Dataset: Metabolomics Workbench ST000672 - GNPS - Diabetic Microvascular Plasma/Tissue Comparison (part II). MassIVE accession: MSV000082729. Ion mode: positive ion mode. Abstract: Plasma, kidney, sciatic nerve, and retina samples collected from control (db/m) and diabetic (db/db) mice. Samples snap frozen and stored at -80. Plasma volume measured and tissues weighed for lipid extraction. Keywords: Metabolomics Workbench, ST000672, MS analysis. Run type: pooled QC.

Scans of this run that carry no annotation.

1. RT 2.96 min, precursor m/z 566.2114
326.9669 100
328.9661 5
344.9773 45
362.9863 18
386.9720 19
387.0275 17
402.9645 21
405.0360 10
429.0691 12
447.0838 15
489.1320 27
506.3106 4
549.1899 6
566.2139 21

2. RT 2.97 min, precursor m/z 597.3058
59.0634 100
386.9617 6
387.9732 11
461.9487 5
537.2820 10
597.3069 47

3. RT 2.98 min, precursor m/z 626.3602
59.0594 9
88.0747 7
88.1132 99
89.1139 4
165.0901 6
326.9671 17
372.9817 5
386.9684 27
400.9763 7
400.9945 9
402.9633 6
404.9719 7
407.1011 8
446.9630 22
489.0938 6
502.1888 8
541.2617 10
566.1795 10
566.2131 12
609.2269 4
609.3959 6
626.3631 100

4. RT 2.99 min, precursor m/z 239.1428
59.0529 5
77.0404 10
84.0793 1
105.0319 8
110.0246 3
113.0670 7
117.0959 12
127.0517 9
128.0320 2
154.0906 20
155.0546 6
163.0785 25
170.0853 4
180.9738 2
180.9827 11
197.0975 25
221.1608 2
239.1414 100

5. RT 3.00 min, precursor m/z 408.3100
81.0167 10
149.0232 62
164.1001 9
167.0336 9
178.1211 5
206.1459 8
220.1660 9
221.1759 47
221.1981 6
248.1518 7
248.1686 8
250.1772 64
266.1794 15
279.1637 6
325.1981 7
326.9608 25
328.9665 13
362.3018 31
391.2789 46
391.3381 10
406.3026 9
408.3082 100

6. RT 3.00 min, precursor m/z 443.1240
309.2105 14
312.9885 59
323.2283 27
326.9668 100
328.9774 10
383.0634 26
443.1287 17

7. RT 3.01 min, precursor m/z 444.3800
59.0622 22
88.1134 5
102.1254 4
252.9833 16
310.2148 20
312.9851 19
313.9901 57
315.1815 9
324.2272 17
324.2384 8
326.9673 27
327.9643 100
384.0603 22
384.2854 12
402.0779 5
427.2422 7
427.3075 10
444.3820 74

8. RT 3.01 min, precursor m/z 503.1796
147.0674 12
256.9667 12
269.0020 6
269.9801 8
270.9785 18
281.0492 16
309.2117 35
312.9521 7
312.9893 67
323.2255 73
326.9636 100
328.9655 8
341.2408 8
375.0941 16
383.0529 8
383.0677 25
383.2474 28
383.2794 18
401.0763 8
443.1185 13
443.2673 76
443.3064 11

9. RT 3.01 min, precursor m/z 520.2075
270.9806 5
312.9482 4
312.9866 75
326.9662 100
383.0630 26
401.0770 7
443.1230 29
485.1701 11
503.1826 8
520.2001 5

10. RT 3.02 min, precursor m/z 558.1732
209.0314 14
223.0643 24
224.0604 10
225.0598 21
227.0586 9
268.9960 26
270.0002 11
270.9872 8
282.0533 12
283.0511 28
284.0529 8
285.0468 16
356.0670 12
357.0702 83
358.0725 30
359.0657 78
372.1034 16
373.0990 83
374.1024 47
375.0985 100
541.1434 15
558.1765 63

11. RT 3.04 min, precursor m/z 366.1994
88.1125 39
201.0499 16
223.1017 13
270.9615 10
270.9813 7
279.0952 100
314.9270 8
349.2238 16

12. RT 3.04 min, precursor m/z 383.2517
73.0479 5
252.9425 7
252.9850 8
268.9780 21
270.9956 4
310.9759 12
312.9870 100
323.2274 76
326.9879 5
341.2409 5
383.2524 21

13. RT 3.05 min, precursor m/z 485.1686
100.1121 49
307.2535 11
312.9938 36
323.2380 14
324.2340 20
326.9680 100
425.3041 7

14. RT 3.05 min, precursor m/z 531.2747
119.0860 42
133.0640 8
235.1475 4
263.1282 9
307.1219 4
397.2036 13
411.1830 5
531.2756 100

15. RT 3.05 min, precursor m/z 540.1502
73.0492 8
147.0659 7
186.0711 6
281.0486 22
326.9609 20
330.9700 20
387.9667 6
388.9585 53
400.9845 42
402.9698 9
402.9967 12
404.9641 15
404.9797 21
419.0113 21
446.9695 19
460.9362 10
460.9778 100
463.0042 13
463.0558 6
489.0726 13
505.0846 38
523.0937 37

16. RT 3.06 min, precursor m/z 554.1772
207.0318 11
223.0639 24
266.9984 21
281.0526 22
297.0817 6
341.0175 5
355.0691 78
371.1029 100
386.9722 4
519.1315 4
537.1509 10
554.1783 21

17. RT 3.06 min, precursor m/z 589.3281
59.0630 22
88.1174 2
100.1124 2
326.9547 4
381.2048 1
507.9927 1
589.3281 100

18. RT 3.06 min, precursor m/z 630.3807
100.1128 16
119.0851 12
252.9830 21
263.1314 7
268.9867 3
270.9894 4
312.9857 7
326.9683 5
386.9698 7
397.1990 5
411.1823 8
432.9058 4
446.9361 17
446.9902 8
448.9617 13
460.9499 20
492.9889 10
506.9691 9
518.9852 3
531.2787 46
594.9435 4
630.3779 100

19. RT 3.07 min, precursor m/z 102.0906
58.0688 4
60.0469 88
60.0838 100
102.0924 64

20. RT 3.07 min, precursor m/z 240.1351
85.0418 24
127.0868 55
149.0225 13
157.9774 8
164.0792 3
180.9894 3
195.1231 15
198.0837 12
198.1254 12
198.1618 14
199.0204 15
222.1743 10
240.1371 100

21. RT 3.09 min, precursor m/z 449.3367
59.0629 33
104.9921 6
312.9923 5
313.9878 20
315.2235 6
316.9896 10
326.9667 39
327.9725 5
328.9667 12
366.2053 6
367.2877 64
370.0607 5
372.1078 5
386.9491 5
386.9735 27
388.9743 6
389.2600 37
402.9697 4
407.2590 5
414.3281 8
432.1236 14
449.3376 100

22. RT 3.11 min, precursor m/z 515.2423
59.0637 22
268.9763 84
270.9925 23
285.0104 19
296.0362 9
303.0150 9
321.1981 9
357.0649 9
357.9256 6
373.9638 32
375.9372 25
381.1424 6
386.9633 10
388.9707 22
389.9652 33
389.9898 26
395.2099 13
399.1183 10
435.9678 10
435.9940 40
455.2622 18
515.2367 100

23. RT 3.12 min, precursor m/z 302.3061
59.0666 3
88.1109 11
88.1200 3
93.0714 2
102.1304 3
180.9806 6
267.1938 10
285.1588 3
302.3043 100

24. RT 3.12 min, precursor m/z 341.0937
73.0490 6
152.0585 9
182.0538 5
215.0276 4
224.9244 9
229.0387 9
236.9519 19
252.9507 16
252.9812 19
268.9707 10
296.3003 7
323.2270 73
324.9921 9
341.0899 100

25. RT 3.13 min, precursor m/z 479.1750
88.1119 9
89.1116 5
313.9876 7
313.9991 5
326.9569 4
326.9726 13
327.9665 29
327.9899 2
327.9990 4
329.9489 2
331.9902 2
351.0560 3
392.0506 5
419.1674 2
419.2324 9
423.1007 4
460.9488 8
479.1723 100

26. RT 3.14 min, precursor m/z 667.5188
309.2099 25
323.2265 18
383.2460 6
415.2684 1
607.4996 12
667.5178 100

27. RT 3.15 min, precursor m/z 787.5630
184.0726 4
309.2111 22
383.2474 8
401.2587 4
443.2692 63
635.4933 11
653.4991 7
667.5096 4
727.4654 3
727.5364 27
787.5600 100

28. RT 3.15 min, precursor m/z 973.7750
615.4576 15
629.4802 13
689.5002 98
913.7339 19
913.7594 5
973.7734 100

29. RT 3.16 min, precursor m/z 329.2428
62.0672 1
98.9837 17
174.9946 8
176.9846 4
251.0034 3
252.9489 3
252.9966 7
253.0132 2
268.9748 5
268.9948 5
298.9155 3
312.9530 7
326.9684 33
329.2441 100

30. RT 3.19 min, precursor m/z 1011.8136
309.2107 6
667.5184 99
727.5377 11
1011.8132 100

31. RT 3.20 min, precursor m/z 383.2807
252.9472 5
252.9880 4
268.9778 13
309.2095 4
312.9874 10
323.2271 100

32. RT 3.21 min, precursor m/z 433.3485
267.0005 8
267.9938 6
269.9758 14
270.9738 5
298.9310 9
312.9556 8
326.9659 71
328.9618 15
331.0197 8
341.3092 14
370.9341 18
370.9448 12
372.9493 10
372.9965 30
373.0439 6
373.2863 12
374.9753 8
384.9600 5
386.9684 100
388.9612 12
415.3476 29
415.3624 5

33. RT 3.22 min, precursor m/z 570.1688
386.9637 5
387.9709 15
388.9688 100
390.9814 8
404.9625 16
433.0313 11
448.9619 10
460.9555 5
462.9465 5
493.0868 12

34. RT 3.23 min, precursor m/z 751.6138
361.2400 9
367.2775 19
407.2733 6
407.3134 100
689.4868 11
689.5197 15
689.5402 5
691.4509 7
691.4793 7
691.5094 13

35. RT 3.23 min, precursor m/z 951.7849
455.3400 4
607.5085 22
667.5256 100
891.7934 11
915.7512 8
951.7880 35

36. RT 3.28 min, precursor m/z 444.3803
59.0633 25
100.1140 2
252.9842 2
268.9783 2
309.2151 1
310.2158 4
313.9857 2
315.1833 5
323.2246 3
324.2311 9
327.9672 5
384.2529 2
427.3063 9
427.3767 2
444.3815 100

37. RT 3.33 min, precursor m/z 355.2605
57.0752 3
100.0345 1
216.8886 5
234.9011 4
250.9613 6
252.9660 10
252.9828 6
266.9907 16
268.1647 10
268.9754 6
295.2032 2
320.2950 2
355.2614 100

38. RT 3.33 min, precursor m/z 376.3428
73.0504 4
256.9684 6
267.2673 16
311.9694 4
312.9836 7
313.9864 27
326.9737 6
327.9666 40
341.3041 100
359.3171 52
376.3462 6

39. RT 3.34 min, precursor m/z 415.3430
59.0589 6
88.1126 22
89.1138 19
119.0850 28
131.0698 14
252.9698 13
268.9793 87
270.9946 100
281.2227 10
295.1971 31
303.1359 7
313.0394 34
326.9656 52
341.2947 18
343.0174 22
355.0794 45
355.2552 70
398.3242 16

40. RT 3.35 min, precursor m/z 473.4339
59.0641 7
88.1122 17
268.9777 14
269.9647 9
301.1316 9
341.0164 17
345.0769 4
353.2293 14
353.2502 9
413.1169 9
413.2637 100
415.2698 6

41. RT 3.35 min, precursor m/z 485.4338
100.1097 22
219.0626 23
252.9898 28
312.9746 25
324.2278 7
326.9575 40
326.9687 100
327.0544 14
365.2113 24
365.2396 5
425.0891 32
425.3199 24
485.4405 51

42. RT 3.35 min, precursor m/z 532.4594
252.9488 5
268.9782 100
270.9935 24
286.9926 16
289.0057 20
313.0403 10
331.0492 40
387.1123 4
441.1567 5
459.1700 5
515.2335 25
532.4620 5

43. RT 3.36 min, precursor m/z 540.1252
207.0262 14
327.9599 15
341.0119 12
372.9527 30
374.9889 16
386.9612 25
387.9767 12
388.9691 54
400.9848 67
402.9736 21
403.0352 13
406.2193 8
417.0002 17
419.0086 9
446.9706 33
460.9446 18
460.9719 23
463.0698 27
505.0738 19
505.1008 14
523.0892 100
540.1238 49

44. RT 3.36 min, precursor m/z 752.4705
88.1133 100
184.0656 6
184.0786 12

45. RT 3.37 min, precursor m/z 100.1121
53.0414 5
55.0578 98
83.0877 80
100.1149 100

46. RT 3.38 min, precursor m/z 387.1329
268.9801 11
281.0405 7
312.9467 10
312.9718 7
326.9673 49
326.9972 9
327.0740 12
342.9887 5
344.9826 4
370.9380 100
370.9677 4
384.9479 20

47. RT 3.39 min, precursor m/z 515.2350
111.1159 5
252.9481 5
252.9786 8
252.9926 5
268.9790 100
270.9962 42
286.9889 9
289.0024 5
313.0365 13
331.0516 34
387.1287 7
455.2274 4
515.2328 30

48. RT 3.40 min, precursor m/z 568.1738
386.9317 9
386.9666 100
388.9600 4
388.9828 7
402.9645 14
431.0387 10
446.9754 9
449.0414 7
460.9418 4
491.0912 11
551.1478 10
568.1741 11

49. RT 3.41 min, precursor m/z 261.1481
96.9574 6
98.9756 100
99.9850 24
140.0027 15
140.9920 5
141.0003 17
141.0149 7
141.0396 12
158.9946 27
159.0367 29
160.0069 5
160.0407 32
201.0644 17
201.0924 6
219.1142 14
220.1025 23

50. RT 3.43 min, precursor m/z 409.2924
71.0877 4
149.0233 87
150.0273 43
167.0332 12
168.0366 7
280.1642 6
328.9614 5
349.2453 6
392.2877 73
409.2948 100

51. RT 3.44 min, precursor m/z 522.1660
73.0517 7
132.1367 6
178.9998 27
184.0773 5
192.9781 5
249.0765 15
249.0872 13
298.9365 36
312.9520 100
314.9867 8
326.9638 81
328.9698 11
355.0835 6
372.9933 95
377.0538 9
386.9650 9
401.0208 13
443.0628 28
445.0864 67
487.1332 20
505.1344 11
522.1671 37

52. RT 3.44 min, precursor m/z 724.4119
88.1135 6
365.3246 100
366.3276 77
724.4185 37

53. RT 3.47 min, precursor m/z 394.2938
149.0246 64
150.0246 62
150.0427 11
151.0226 35
151.0310 40
152.0276 18
152.0391 10
167.0333 7
169.0398 20
170.0424 9
195.1195 14
282.1695 9
293.1623 9
299.0088 12
311.1974 12
312.9859 100
314.9671 18
327.9611 9
328.9715 31
329.9617 13
377.0688 34
377.3319 27

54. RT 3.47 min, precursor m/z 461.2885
269.9855 35
271.1312 55
285.1885 47
326.9639 89
327.1914 34
327.2141 84
328.9591 19
329.2086 31
329.2394 43
359.2083 40
359.2265 53
359.2466 25
384.9405 21
385.2798 16
386.9571 31
400.9857 37
401.0156 62
401.2463 16
405.2181 83
411.2419 16
415.2926 49
461.2926 100

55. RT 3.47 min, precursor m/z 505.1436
192.9821 10
269.9774 6
298.9482 16
312.9499 33
313.9847 13
314.9861 82
316.9843 10
317.0020 10
326.9626 10
326.9755 15
327.9738 17
328.9649 100
372.9755 22
372.9953 5
377.0528 11
377.0711 16
400.9920 22
401.0328 7
444.9703 8

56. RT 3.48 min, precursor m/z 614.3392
281.0456 26
341.0234 20
355.0679 25
371.0970 22
386.9711 36
400.9823 21
415.0421 22
435.0125 22
446.9521 50
446.9802 63
460.9547 90
475.0004 30
477.0196 29
520.9524 25
534.9728 64
537.0005 27
537.0723 29
554.2418 36
579.1034 37
596.4269 23
597.1266 23
614.3363 100

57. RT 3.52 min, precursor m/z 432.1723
252.9423 7
252.9836 21
254.9610 8
268.9778 100
270.9940 36
286.9942 5
289.0030 11
313.0410 16
327.9714 6
331.0504 9
355.0894 25
373.1024 7
415.1502 29
432.1704 15

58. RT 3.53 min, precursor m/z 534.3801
270.9767 6
287.1221 4
312.9555 4
312.9875 56
326.9662 100
327.1909 9
329.2054 4
333.0458 5
359.2182 9
383.0658 22
399.0591 5
401.0744 18
405.2276 9
415.2870 4
439.1383 5
443.1255 20
457.1398 10
461.1444 6
461.2864 25
499.1813 14
517.2070 5
517.2282 5

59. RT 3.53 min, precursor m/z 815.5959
323.2253 28
397.2624 11
415.2748 6
457.2841 100
663.5273 10
681.5336 13
755.5725 44
815.5924 99

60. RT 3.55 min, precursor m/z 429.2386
73.0481 13
147.0668 6
266.9932 4
298.9437 3
312.9487 15
312.9893 4
324.9901 21
326.9661 26
341.0203 45
346.1411 3
369.0952 3
429.2434 100
